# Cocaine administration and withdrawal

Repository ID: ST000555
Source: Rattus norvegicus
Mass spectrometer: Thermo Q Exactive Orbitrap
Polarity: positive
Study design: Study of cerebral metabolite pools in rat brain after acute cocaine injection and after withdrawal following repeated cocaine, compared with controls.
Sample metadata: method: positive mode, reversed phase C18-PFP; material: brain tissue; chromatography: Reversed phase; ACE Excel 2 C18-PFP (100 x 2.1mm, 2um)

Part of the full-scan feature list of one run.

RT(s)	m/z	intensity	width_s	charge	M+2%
271	530.1	5.9e4	3	1	-
271	464.2	5.3e4	3	-	-
271	529.0	5.2e4	2	-	-
271	254.4	3.7e4	2	-	-
271	520.5	3.7e4	2	-	-
271	283.1	3.3e4	4	-	-
271	284.0	3.2e4	2	-	-
271	687.8	2.9e4	3	-	-
271	248.2	2.9e4	3	-	-
271	923.8	2.8e4	5	-	-
271	908.2	2.5e4	5	-	-
271	540.0	6.7e4	2	-	-
271	540.5	5.6e4	3	-	-
271	449.3	5.4e4	2	-	-
271	713.9	5.3e4	1	1	22
271	239.1	4.3e4	3	-	-
271	527.0	4.1e4	2	-	-
271	934.5	3.5e4	2	-	-
271	389.3	3.0e4	4	-	-
271	535.7	2.9e4	2	-	-
271	210.2	1.1e5	2	-	-
271	433.3	7.5e4	2	-	-
271	231.2	6.5e4	2	-	-
271	920.8	4.8e4	3	-	-
271	926.4	4.6e4	5	-	-
271	434.3	4.5e4	1	-	-
271	432.2	3.3e4	3	-	-
271	552.4	3.1e4	3	-	-
271	340.0	2.9e4	2	-	-
272	551.1	7.3e4	3	-	-
272	268.9	3.7e4	3	-	-
272	268.0	3.4e4	2	-	-
272	728.5	3.2e4	2	-	-
272	267.2	2.9e4	2	-	-
272	537.1	2.9e4	3	-	-
272	538.2	2.9e4	3	-	-
272	729.2	2.6e4	3	-	-
272	94.3	4.3e4	10	-	-
272	743.1	3.8e4	2	1	-
272	549.0	3.2e4	2	1	-
272	992.6	3.1e4	4	-	-
272	861.1	2.6e4	4	-	-
272	322.2	2.5e4	3	-	-
273	962.4	4.1e4	4	-	-
273	544.9	3.9e4	2	-	-
273	558.1	3.3e4	2	-	-
273	559.0	3.0e4	2	-	-
273	553.5	2.6e4	3	-	-
273	224.1	2.5e4	4	-	-
273	568.7	5.2e4	2	-	-
273	913.5	5.0e4	4	-	-
273	560.2	4.9e4	2	-	-
273	564.4	4.8e4	3	1	-
273	948.5	2.7e4	2	-	-
273	965.2	2.6e4	3	-	-
273	556.0	2.5e4	3	-	-
274	868.1	5.0e4	4	-	-
274	331.1	3.8e4	5	-	-
274	758.0	3.7e4	2	-	-
274	569.5	3.6e4	3	-	-
274	555.6	3.3e4	3	-	-
274	194.2	3.3e4	7	-	-
274	268.4	3.0e4	2	-	-
274	584.1	8.3e4	2	-	-
274	585.2	6.4e4	2	-	-
274	330.9	5.8e4	3	-	-
274	772.4	5.2e4	3	-	-
274	571.3	4.2e4	4	-	-
274	575.5	4.0e4	2	1	-
274	997.1	4.0e4	3	-	-
274	314.2	3.4e4	3	-	-
274	331.9	3.4e4	3	-	-
274	903.2	2.8e4	4	-	-
274	591.3	2.8e4	2	-	-
274	256.0	1.1e5	2	-	-
274	192.2	1.1e5	2	-	-
274	889.6	7.1e4	2	1	-
274	595.4	5.9e4	4	-	-
274	990.9	4.7e4	2	-	-
274	907.3	4.5e4	2	-	-
274	261.2	4.0e4	3	-	-
274	594.7	3.4e4	3	-	-
274	329.6	3.1e4	6	-	-
274	193.3	2.8e4	5	-	-
275	895.2	7.7e4	2	1	-
275	581.9	4.0e4	4	-	-
275	787.3	3.5e4	3	-	-
275	897.2	3.0e4	3	-	-
275	983.9	2.9e4	7	-	-
275	909.6	2.6e4	3	-	-
275	606.1	6.1e4	2	-	-
275	822.1	3.2e4	2	-	-
275	609.5	2.6e4	3	-	-
276	604.1	5.4e4	2	-	-
276	608.5	3.3e4	2	-	-
276	593.2	2.6e4	3	-	-
276	617.2	6.9e4	2	1	28
276	204.9	6.6e4	8	-	-
276	969.1	3.0e4	3	-	-
276	613.8	2.8e4	2	-	-
